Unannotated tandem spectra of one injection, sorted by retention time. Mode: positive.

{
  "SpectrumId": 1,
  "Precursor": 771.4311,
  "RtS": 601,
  "mass_to_charge": [108.090, 162.048, 184.073, 226.953, 430.910, 567.330, 567.472, 568.474, 569.474, 570.375, 635.462, 769.719],
  "RelativeIntensity": [0.048, 0.048, 0.036, 0.124, 0.040, 0.047, 1.000, 0.378, 0.104, 0.035, 0.089, 0.079]
}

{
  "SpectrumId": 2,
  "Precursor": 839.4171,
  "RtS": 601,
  "mass_to_charge": [95.091, 146.977, 158.974, 226.952, 282.901, 376.065, 567.328, 567.473, 568.359, 568.474, 569.468, 636.476, 703.462, 837.662],
  "RelativeIntensity": [0.043, 0.037, 0.061, 0.370, 0.047, 0.045, 0.088, 1.000, 0.041, 0.489, 0.069, 0.072, 0.061, 0.040]
}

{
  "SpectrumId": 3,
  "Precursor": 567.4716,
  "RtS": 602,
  "mass_to_charge": [158.964, 226.911, 226.948, 252.271, 264.214, 264.260, 274.213, 282.280, 284.300, 285.278, 294.943, 296.086, 311.283, 341.358, 497.421, 567.471],
  "RelativeIntensity": [0.097, 0.041, 0.155, 0.018, 0.022, 0.028, 0.020, 0.047, 0.017, 0.017, 0.018, 0.018, 0.020, 0.020, 0.018, 1.000]
}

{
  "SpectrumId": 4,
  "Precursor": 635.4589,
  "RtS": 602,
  "mass_to_charge": [123.122, 158.965, 162.051, 226.947, 544.353, 567.265, 567.344, 567.470, 568.478, 569.369, 569.477, 570.477, 633.090, 633.393],
  "RelativeIntensity": [0.026, 0.106, 0.027, 0.173, 0.023, 0.026, 0.047, 1.000, 0.431, 0.031, 0.077, 0.023, 0.023, 0.027]
}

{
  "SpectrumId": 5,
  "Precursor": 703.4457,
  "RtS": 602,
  "mass_to_charge": [147.010, 158.967, 163.001, 181.165, 216.906, 226.952, 250.189, 294.944, 355.073, 397.237, 401.101, 566.961, 567.295, 567.473, 568.472, 569.472, 570.479, 634.581],
  "RelativeIntensity": [0.030, 0.072, 0.028, 0.026, 0.027, 0.209, 0.023, 0.034, 0.028, 0.025, 0.023, 0.023, 0.032, 1.000, 0.267, 0.079, 0.040, 0.042]
}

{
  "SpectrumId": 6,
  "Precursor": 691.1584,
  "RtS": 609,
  "mass_to_charge": [167.061, 216.926, 226.952, 227.038, 239.091, 287.013, 301.052, 357.070, 358.064, 361.021, 362.029, 362.991, 363.032, 431.110, 432.096, 688.994, 689.158, 691.160],
  "RelativeIntensity": [0.014, 0.034, 0.027, 0.017, 0.012, 0.014, 0.013, 0.017, 0.015, 0.034, 0.024, 0.013, 0.014, 0.013, 0.020, 0.031, 1.000, 0.556]
}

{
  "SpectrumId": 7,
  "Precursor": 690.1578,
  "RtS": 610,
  "mass_to_charge": [167.056, 225.045, 226.043, 227.041, 239.093, 240.095, 241.094, 301.057, 356.068, 357.064, 359.035, 360.033, 361.025, 362.025, 430.083, 432.078, 686.458, 690.158],
  "RelativeIntensity": [0.057, 0.042, 0.025, 0.037, 0.061, 0.031, 0.047, 0.028, 0.025, 0.047, 0.033, 0.057, 0.084, 0.048, 0.025, 0.031, 0.022, 1.000]
}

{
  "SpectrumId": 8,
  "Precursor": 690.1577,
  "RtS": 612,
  "mass_to_charge": [167.054, 216.926, 225.040, 227.046, 239.089, 241.095, 287.003, 300.055, 357.057, 358.070, 359.018, 360.028, 361.026, 363.021, 431.091, 686.444, 687.443, 690.159],
  "RelativeIntensity": [0.045, 0.046, 0.064, 0.042, 0.076, 0.072, 0.044, 0.039, 0.045, 0.047, 0.069, 0.103, 0.126, 0.040, 0.047, 0.059, 0.054, 1.000]
}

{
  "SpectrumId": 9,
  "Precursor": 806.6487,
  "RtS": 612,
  "mass_to_charge": [105.076, 135.006, 146.983, 149.049, 158.956, 184.074, 226.950, 264.267, 268.958, 270.987, 404.259, 430.909, 474.958, 621.491, 630.639, 803.751, 804.530, 806.641],
  "RelativeIntensity": [0.050, 0.070, 0.073, 0.040, 0.061, 0.091, 0.129, 0.178, 0.051, 0.071, 0.045, 0.052, 0.041, 0.052, 0.044, 0.056, 0.048, 1.000]
}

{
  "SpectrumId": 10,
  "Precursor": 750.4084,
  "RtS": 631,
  "mass_to_charge": [173.987, 226.952, 270.981, 343.215, 616.544, 617.576, 693.336, 709.100, 709.177, 709.385, 710.278, 710.384, 711.235, 711.380, 712.290, 712.377, 713.398, 748.610],
  "RelativeIntensity": [0.019, 0.028, 0.028, 0.035, 0.028, 0.029, 0.037, 0.031, 0.024, 1.000, 0.035, 0.305, 0.031, 0.473, 0.027, 0.146, 0.030, 0.023]
}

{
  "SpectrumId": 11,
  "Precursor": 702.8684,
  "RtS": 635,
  "mass_to_charge": [147.115, 158.963, 162.020, 168.161, 218.023, 226.952, 260.140, 261.013, 294.224, 294.939, 358.902, 362.908, 362.943, 700.672],
  "RelativeIntensity": [0.044, 0.186, 0.068, 0.044, 0.051, 1.000, 0.045, 0.051, 0.047, 0.131, 0.044, 0.087, 0.063, 0.050]
}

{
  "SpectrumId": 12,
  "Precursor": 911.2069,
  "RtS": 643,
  "mass_to_charge": [167.057, 225.040, 226.950, 239.095, 240.093, 299.061, 301.049, 355.065, 356.068, 357.058, 359.020, 359.991, 360.022, 373.069, 429.087, 431.072, 432.078, 911.208],
  "RelativeIntensity": [0.118, 0.143, 0.188, 0.263, 0.092, 0.142, 0.112, 0.271, 0.169, 0.155, 0.147, 0.100, 0.104, 0.106, 0.205, 0.145, 0.120, 1.000]
}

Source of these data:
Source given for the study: animalia
MS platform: maXis
Preparation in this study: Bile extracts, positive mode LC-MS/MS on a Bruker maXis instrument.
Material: bile
Method: positive mode LC-MS/MS, maXis
Data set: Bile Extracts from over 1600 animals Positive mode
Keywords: Bile Acids, Animals, Bile Salts
